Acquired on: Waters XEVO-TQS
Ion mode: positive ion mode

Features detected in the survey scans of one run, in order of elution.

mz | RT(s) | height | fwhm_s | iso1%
408.230 | 316 | 1.0e7 | 10 | -
408.104 | 316 | 8.5e6 | 10 | -
331.480 | 322 | 1.4e7 | 48 | -
429.969 | 322 | 1.2e7 | 66 | -
429.906 | 322 | 1.0e7 | 36 | -
375.905 | 322 | 9.5e6 | 14 | -
429.843 | 322 | 9.3e6 | 18 | -
267.643 | 324 | 1.7e7 | 8 | -
331.417 | 324 | 1.1e7 | 16 | -
279.050 | 324 | 9.3e6 | 16 | -
124.770 | 326 | 1.7e7 | 10 | -
239.600 | 326 | 1.3e7 | 18 | -
241.553 | 326 | 8.6e6 | 18 | -
348.620 | 326 | 8.3e6 | 22 | -
124.833 | 328 | 1.9e7 | 12 | -
125.211 | 328 | 1.9e7 | 12 | -
125.022 | 328 | 1.9e7 | 12 | -
131.829 | 328 | 1.8e7 | 62 | -
124.959 | 328 | 1.8e7 | 14 | -
131.766 | 328 | 1.7e7 | 50 | -
124.896 | 328 | 1.7e7 | 12 | -
131.640 | 328 | 1.7e7 | 56 | -
132.270 | 328 | 1.7e7 | 62 | -
125.148 | 328 | 1.7e7 | 14 | -
131.892 | 328 | 1.6e7 | 60 | -
125.274 | 328 | 1.6e7 | 14 | -
125.085 | 328 | 1.6e7 | 12 | -
124.644 | 328 | 1.6e7 | 10 | -
132.018 | 330 | 1.9e7 | 54 | -
131.955 | 330 | 1.9e7 | 68 | -
132.207 | 330 | 1.8e7 | 24 | -
132.144 | 330 | 1.7e7 | 56 | -
131.703 | 330 | 1.6e7 | 48 | -
132.333 | 330 | 1.5e7 | 24 | -
131.577 | 330 | 1.3e7 | 44 | -
125.337 | 330 | 1.2e7 | 10 | -
278.987 | 330 | 7.6e6 | 8 | -
124.013 | 336 | 1.3e7 | 18 | -
123.950 | 336 | 1.2e7 | 12 | -
124.139 | 336 | 1.2e7 | 10 | -
123.887 | 336 | 1.2e7 | 8 | -
124.265 | 336 | 1.2e7 | 12 | -
124.076 | 336 | 1.1e7 | 14 | -
124.202 | 336 | 1.1e7 | 14 | -
123.761 | 336 | 1.1e7 | 14 | -
123.824 | 336 | 1.1e7 | 16 | -
123.635 | 336 | 1.1e7 | 8 | -
123.698 | 336 | 9.5e6 | 8 | -
376.031 | 336 | 6.6e6 | 12 | -
402.748 | 338 | 7.2e6 | 10 | -
113.172 | 342 | 1.2e7 | 52 | -
114.496 | 342 | 9.3e6 | 14 | -
114.433 | 342 | 8.8e6 | 20 | -
113.109 | 344 | 1.7e7 | 22 | -
290.771 | 346 | 2.2e7 | 10 | -
290.897 | 346 | 2.0e7 | 10 | -
206.892 | 346 | 2.0e7 | 10 | -
112.920 | 346 | 1.9e7 | 22 | -
206.829 | 346 | 1.9e7 | 10 | -
112.794 | 346 | 1.9e7 | 20 | -
206.639 | 346 | 1.9e7 | 10 | -
290.708 | 346 | 1.9e7 | 10 | -
207.018 | 346 | 1.8e7 | 10 | -
206.766 | 346 | 1.8e7 | 10 | -
290.645 | 346 | 1.8e7 | 10 | -
207.081 | 346 | 1.8e7 | 10 | -
112.668 | 346 | 1.8e7 | 22 | -
290.456 | 346 | 1.8e7 | 10 | -
206.450 | 346 | 1.8e7 | 10 | -
206.703 | 346 | 1.8e7 | 10 | -
206.955 | 346 | 1.8e7 | 10 | -
290.834 | 346 | 1.7e7 | 10 | -
290.582 | 346 | 1.7e7 | 10 | -
290.519 | 346 | 1.7e7 | 10 | -
206.513 | 346 | 1.7e7 | 10 | -
112.605 | 346 | 1.7e7 | 20 | -
291.023 | 346 | 1.7e7 | 12 | -
206.576 | 346 | 1.6e7 | 12 | -
207.144 | 346 | 1.6e7 | 10 | -
122.753 | 346 | 1.6e7 | 12 | -
290.960 | 346 | 1.5e7 | 12 | -
123.068 | 346 | 1.5e7 | 10 | -
122.879 | 346 | 1.5e7 | 12 | -
123.005 | 346 | 1.4e7 | 12 | -
290.393 | 346 | 1.4e7 | 10 | -
291.086 | 346 | 1.4e7 | 10 | -
122.816 | 346 | 1.4e7 | 12 | -
122.942 | 346 | 1.4e7 | 12 | -
123.131 | 346 | 1.4e7 | 12 | -
122.690 | 346 | 1.4e7 | 12 | -
112.479 | 346 | 1.4e7 | 18 | -
290.330 | 346 | 1.4e7 | 10 | -
122.501 | 346 | 1.3e7 | 12 | -
206.387 | 346 | 1.3e7 | 12 | -
122.627 | 346 | 1.3e7 | 14 | -
122.564 | 346 | 1.3e7 | 12 | -
122.438 | 346 | 1.2e7 | 10 | -
206.324 | 346 | 1.1e7 | 8 | -
114.937 | 346 | 1.0e7 | 16 | -
114.559 | 346 | 9.6e6 | 16 | -
112.353 | 346 | 8.8e6 | 14 | -
280.625 | 346 | 7.1e6 | 8 | -
280.562 | 346 | 6.5e6 | 8 | -
112.731 | 348 | 2.0e7 | 20 | -
112.983 | 348 | 2.0e7 | 22 | -
112.857 | 348 | 1.9e7 | 26 | -
113.046 | 348 | 1.7e7 | 24 | -
112.542 | 348 | 1.7e7 | 18 | -
112.416 | 348 | 1.2e7 | 18 | -
114.874 | 348 | 1.2e7 | 18 | -
114.685 | 348 | 1.0e7 | 16 | -
114.748 | 348 | 9.8e6 | 16 | -
115.063 | 348 | 9.4e6 | 16 | -
113.235 | 350 | 7.1e6 | 14 | -
114.622 | 352 | 9.9e6 | 16 | -
499.090 | 358 | 7.0e6 | 20 | -
241.490 | 358 | 6.2e6 | 22 | -
142.985 | 360 | 1.1e7 | 8 | -
143.048 | 360 | 1.0e7 | 8 | -
142.795 | 360 | 9.5e6 | 8 | -
429.843 | 360 | 6.1e6 | 22 | -
143.174 | 362 | 1.2e7 | 8 | -
143.111 | 362 | 1.2e7 | 8 | -
142.858 | 362 | 1.1e7 | 8 | -
94.768 | 362 | 7.9e6 | 12 | -
327.573 | 362 | 7.0e6 | 14 | -
376.346 | 362 | 6.3e6 | 18 | -
95.146 | 364 | 8.2e6 | 12 | -
94.831 | 364 | 7.2e6 | 12 | -
318.120 | 364 | 7.1e6 | 18 | -
346.981 | 364 | 6.0e6 | 16 | -
409.427 | 366 | 1.0e7 | 34 | -
408.671 | 366 | 8.9e6 | 40 | -
498.901 | 366 | 8.5e6 | 22 | -
499.027 | 366 | 7.6e6 | 22 | -
318.183 | 366 | 6.8e6 | 26 | -
112.668 | 368 | 1.5e7 | 34 | -
112.479 | 368 | 1.3e7 | 34 | -
114.685 | 368 | 8.5e6 | 22 | -
112.353 | 368 | 8.5e6 | 10 | -
164.224 | 370 | 2.3e7 | 16 | -
163.972 | 370 | 2.1e7 | 10 | -
163.909 | 370 | 2.1e7 | 12 | -
164.098 | 370 | 2.0e7 | 14 | -
164.287 | 370 | 1.9e7 | 16 | -
163.846 | 370 | 1.9e7 | 16 | -
163.783 | 370 | 1.9e7 | 12 | -
164.161 | 370 | 1.8e7 | 16 | -
163.720 | 370 | 1.8e7 | 12 | -
164.035 | 370 | 1.8e7 | 14 | -
163.657 | 370 | 1.7e7 | 12 | -
164.350 | 370 | 1.5e7 | 12 | -
164.413 | 370 | 1.3e7 | 12 | -
115.000 | 370 | 9.0e6 | 16 | -
131.514 | 376 | 3.8e7 | 8 | -
451.392 | 376 | 3.7e7 | 6 | -
206.955 | 376 | 3.1e7 | 10 | -
413.901 | 376 | 3.0e7 | 6 | 57
206.892 | 376 | 2.9e7 | 8 | -
414.090 | 376 | 2.9e7 | 6 | -
414.027 | 376 | 2.8e7 | 6 | -
207.018 | 376 | 2.8e7 | 10 | -
414.279 | 376 | 2.7e7 | 6 | -
132.396 | 376 | 2.7e7 | 8 | -
413.964 | 376 | 2.7e7 | 6 | -
290.897 | 376 | 2.7e7 | 12 | -
413.838 | 376 | 2.7e7 | 6 | 83
413.712 | 376 | 2.6e7 | 6 | -
414.216 | 376 | 2.6e7 | 8 | -
413.775 | 376 | 2.6e7 | 6 | -
290.771 | 376 | 2.6e7 | 12 | -
290.834 | 376 | 2.6e7 | 12 | -
206.703 | 376 | 2.5e7 | 10 | -
122.879 | 376 | 2.5e7 | 10 | -
206.639 | 376 | 2.5e7 | 10 | -
291.023 | 376 | 2.4e7 | 16 | -
122.942 | 376 | 2.4e7 | 14 | -
123.068 | 376 | 2.4e7 | 8 | -
414.153 | 376 | 2.3e7 | 8 | -
122.816 | 376 | 2.3e7 | 14 | -
122.690 | 376 | 2.2e7 | 10 | -
112.542 | 376 | 1.3e7 | 32 | -
112.416 | 376 | 1.0e7 | 22 | -
114.433 | 376 | 1.0e7 | 18 | -
115.063 | 376 | 9.4e6 | 18 | -
114.874 | 376 | 9.2e6 | 14 | -
114.937 | 376 | 9.1e6 | 22 | -
114.748 | 376 | 8.7e6 | 22 | -
114.811 | 376 | 8.5e6 | 18 | -
94.894 | 382 | 1.2e7 | 60 | -
95.209 | 382 | 1.1e7 | 58 | -
94.768 | 382 | 1.1e7 | 36 | -
94.831 | 382 | 9.8e6 | 30 | -
94.705 | 382 | 9.2e6 | 22 | -
240.860 | 384 | 7.1e6 | 72 | -
94.957 | 386 | 1.1e7 | 58 | -
95.146 | 386 | 1.1e7 | 34 | -
95.272 | 386 | 9.6e6 | 42 | -
389.389 | 386 | 9.1e6 | 66 | -
241.364 | 386 | 8.7e6 | 22 | -
345.658 | 386 | 8.1e6 | 36 | -
499.027 | 386 | 7.1e6 | 14 | -
374.644 | 386 | 6.9e6 | 22 | -
500.098 | 388 | 9.9e6 | 12 | -
240.923 | 388 | 8.5e6 | 38 | -
499.090 | 388 | 8.1e6 | 16 | -
499.216 | 388 | 7.8e6 | 24 | -
498.775 | 388 | 7.8e6 | 14 | -
374.581 | 388 | 7.4e6 | 40 | -
499.153 | 388 | 7.2e6 | 22 | -
388.822 | 390 | 8.9e6 | 66 | -
430.158 | 390 | 8.7e6 | 40 | -
498.964 | 390 | 7.0e6 | 22 | -
461.096 | 390 | 6.6e6 | 12 | -
498.838 | 390 | 6.1e6 | 14 | -
430.410 | 392 | 7.7e6 | 26 | -
300.791 | 392 | 6.7e6 | 8 | -
212.185 | 394 | 7.9e6 | 36 | -
331.480 | 394 | 6.9e6 | 36 | -
408.734 | 396 | 9.6e6 | 84 | -
359.521 | 396 | 8.3e6 | 36 | -
430.473 | 396 | 7.7e6 | 26 | -
346.981 | 398 | 8.3e6 | 16 | -
376.346 | 398 | 7.3e6 | 14 | -
346.855 | 398 | 7.1e6 | 26 | -
211.933 | 398 | 7.1e6 | 20 | -
241.490 | 398 | 6.9e6 | 14 | -
91.301 | 400 | 1.0e7 | 64 | -
408.608 | 400 | 8.9e6 | 88 | -
389.011 | 402 | 8.8e6 | 62 | -
430.284 | 402 | 8.3e6 | 38 | -
430.347 | 404 | 8.9e6 | 36 | -
363.050 | 404 | 8.1e6 | 40 | -
347.296 | 404 | 7.1e6 | 20 | -
212.438 | 404 | 6.9e6 | 12 | -
212.311 | 406 | 9.4e6 | 32 | -
373.951 | 406 | 8.7e6 | 66 | -
347.107 | 406 | 8.5e6 | 18 | -
347.170 | 406 | 8.2e6 | 28 | -
363.428 | 406 | 8.0e6 | 34 | -
347.233 | 406 | 8.0e6 | 30 | -
346.792 | 406 | 7.6e6 | 34 | -
212.375 | 406 | 7.1e6 | 34 | -
363.176 | 408 | 1.0e7 | 68 | -
409.427 | 408 | 9.1e6 | 38 | -
335.576 | 408 | 8.6e6 | 48 | -
373.825 | 408 | 8.3e6 | 64 | -
430.221 | 408 | 8.2e6 | 64 | -
409.490 | 408 | 7.6e6 | 36 | -
374.392 | 410 | 9.0e6 | 68 | -
373.888 | 410 | 8.6e6 | 64 | -
347.044 | 410 | 7.9e6 | 32 | -
408.545 | 410 | 7.9e6 | 38 | -
430.536 | 410 | 7.6e6 | 22 | -
268.652 | 410 | 7.2e6 | 28 | -
348.620 | 410 | 6.3e6 | 18 | -
301.043 | 412 | 2.0e7 | 14 | -
301.169 | 412 | 1.7e7 | 18 | -
300.917 | 412 | 1.6e7 | 16 | -
300.854 | 412 | 1.6e7 | 14 | -
300.980 | 412 | 1.5e7 | 16 | -
300.791 | 412 | 1.5e7 | 18 | -
301.106 | 412 | 1.5e7 | 16 | -
300.665 | 412 | 1.5e7 | 14 | -
301.232 | 412 | 1.5e7 | 16 | -
300.728 | 412 | 1.5e7 | 22 | -
300.602 | 412 | 1.5e7 | 16 | -
301.295 | 412 | 1.4e7 | 16 | -
300.539 | 412 | 1.3e7 | 24 | -
241.238 | 412 | 8.3e6 | 40 | -
429.969 | 412 | 7.6e6 | 62 | -
402.685 | 412 | 7.4e6 | 40 | -
241.049 | 412 | 7.2e6 | 10 | -
376.157 | 412 | 7.2e6 | 42 | -
461.159 | 414 | 6.9e6 | 30 | -
389.515 | 416 | 9.9e6 | 62 | -
363.365 | 416 | 7.7e6 | 40 | -
376.976 | 418 | 1.6e7 | 14 | -
376.850 | 418 | 1.6e7 | 8 | 65
377.228 | 418 | 1.4e7 | 16 | -
377.165 | 418 | 1.4e7 | 12 | -
377.102 | 418 | 1.4e7 | 18 | -
376.535 | 418 | 1.3e7 | 24 | -
376.913 | 418 | 1.3e7 | 16 | -
377.039 | 418 | 1.3e7 | 18 | -
376.724 | 418 | 1.3e7 | 18 | -
376.661 | 418 | 1.3e7 | 16 | -
376.787 | 418 | 1.2e7 | 16 | -
376.598 | 418 | 1.1e7 | 24 | -
376.472 | 418 | 1.1e7 | 26 | -
389.263 | 418 | 9.5e6 | 64 | -
376.409 | 418 | 7.8e6 | 34 | -
377.291 | 420 | 1.3e7 | 16 | -
327.573 | 420 | 7.3e6 | 64 | -
374.266 | 424 | 9.5e6 | 68 | -
212.248 | 426 | 7.3e6 | 48 | -
281.129 | 428 | 4.1e7 | 14 | -
281.003 | 428 | 4.1e7 | 18 | 28
280.940 | 428 | 4.1e7 | 16 | 48
281.066 | 428 | 4.0e7 | 16 | -
318.498 | 428 | 4.0e7 | 16 | -
281.192 | 428 | 3.9e7 | 14 | -
281.255 | 428 | 3.7e7 | 18 | -
280.877 | 428 | 3.6e7 | 16 | -
280.814 | 428 | 3.5e7 | 18 | -
318.435 | 428 | 3.2e7 | 16 | -
280.688 | 428 | 3.2e7 | 18 | -
280.625 | 428 | 3.1e7 | 16 | -
281.381 | 428 | 2.6e7 | 14 | -
280.562 | 428 | 2.6e7 | 18 | -
280.499 | 428 | 1.6e7 | 22 | -
263.925 | 428 | 1.6e7 | 16 | -
264.114 | 428 | 1.6e7 | 24 | -
263.799 | 428 | 1.5e7 | 12 | -
263.862 | 428 | 1.5e7 | 8 | -
263.673 | 428 | 1.5e7 | 8 | -
263.988 | 428 | 1.5e7 | 12 | -
263.736 | 428 | 1.4e7 | 12 | -
264.177 | 428 | 1.4e7 | 14 | -
264.240 | 428 | 1.4e7 | 18 | -
264.303 | 428 | 1.3e7 | 12 | -
264.051 | 428 | 1.3e7 | 10 | -
318.372 | 428 | 1.3e7 | 34 | -
320.137 | 428 | 1.1e7 | 24 | -
264.366 | 428 | 1.1e7 | 10 | -
320.200 | 428 | 1.1e7 | 24 | -
320.074 | 428 | 1.1e7 | 26 | -
320.263 | 428 | 9.4e6 | 18 | -
319.759 | 428 | 9.4e6 | 12 | -
389.452 | 428 | 9.2e6 | 66 | -
320.326 | 428 | 8.7e6 | 12 | -
281.318 | 430 | 3.6e7 | 14 | -
280.751 | 430 | 3.5e7 | 14 | -
320.011 | 430 | 1.1e7 | 18 | -
430.284 | 430 | 7.4e6 | 16 | -
90.608 | 432 | 9.0e6 | 62 | -
347.674 | 432 | 8.8e6 | 66 | -
430.473 | 432 | 8.5e6 | 24 | -
430.032 | 432 | 7.7e6 | 10 | -
95.083 | 432 | 7.4e6 | 10 | -
430.158 | 432 | 7.0e6 | 12 | -
240.734 | 434 | 8.5e6 | 14 | -
241.112 | 434 | 7.4e6 | 16 | -
430.347 | 436 | 8.7e6 | 18 | -
241.427 | 436 | 7.8e6 | 10 | -
430.536 | 436 | 7.6e6 | 12 | -
363.491 | 436 | 7.5e6 | 16 | -
240.986 | 438 | 7.8e6 | 14 | -
306.588 | 438 | 7.8e6 | 10 | -
347.044 | 440 | 8.2e6 | 16 | -
402.685 | 440 | 6.7e6 | 10 | -
94.894 | 442 | 8.7e6 | 12 | -
488.693 | 442 | 7.8e6 | 12 | -
412.074 | 448 | 3.8e7 | 18 | 31
412.137 | 448 | 3.8e7 | 18 | -
412.200 | 448 | 3.8e7 | 18 | -
411.821 | 448 | 3.6e7 | 18 | -
411.569 | 448 | 2.7e7 | 18 | -
450.069 | 448 | 2.1e7 | 14 | -
450.006 | 448 | 2.0e7 | 14 | -
449.880 | 448 | 1.9e7 | 14 | -
449.754 | 448 | 1.8e7 | 14 | -
449.817 | 448 | 1.8e7 | 14 | -
412.515 | 448 | 1.8e7 | 20 | -
449.943 | 448 | 1.8e7 | 16 | -
450.195 | 448 | 1.8e7 | 14 | -
450.132 | 448 | 1.7e7 | 14 | -
411.443 | 448 | 1.5e7 | 12 | -
449.691 | 448 | 1.5e7 | 14 | -
449.628 | 448 | 1.4e7 | 14 | -
412.956 | 448 | 1.3e7 | 20 | -
413.271 | 448 | 1.2e7 | 12 | -
263.421 | 452 | 4.1e7 | 8 | -
125.778 | 452 | 1.2e7 | 8 | -
125.022 | 454 | 3.2e7 | 6 | -
125.841 | 454 | 1.3e7 | 8 | -
409.364 | 456 | 4.2e7 | 12 | -
409.301 | 456 | 4.2e7 | 8 | -
408.671 | 456 | 4.1e7 | 10 | -
408.608 | 456 | 4.0e7 | 14 | -
411.885 | 456 | 3.6e7 | 18 | -
412.263 | 456 | 3.4e7 | 18 | -
411.759 | 456 | 3.4e7 | 18 | -
408.545 | 456 | 3.3e7 | 14 | -
408.482 | 456 | 2.9e7 | 12 | -
376.157 | 456 | 2.3e7 | 16 | -
317.868 | 456 | 2.2e7 | 10 | 65
376.094 | 456 | 2.1e7 | 10 | -
376.031 | 456 | 2.1e7 | 6 | -
318.120 | 456 | 2.1e7 | 10 | -
317.994 | 456 | 2.0e7 | 10 | -
376.283 | 456 | 2.0e7 | 10 | -
376.220 | 456 | 1.9e7 | 12 | -
318.183 | 456 | 1.9e7 | 12 | -
317.805 | 456 | 1.9e7 | 10 | -
317.742 | 456 | 1.9e7 | 10 | -
317.931 | 456 | 1.9e7 | 14 | -
318.246 | 456 | 1.8e7 | 12 | -
318.057 | 456 | 1.8e7 | 12 | -
317.679 | 456 | 1.8e7 | 8 | -
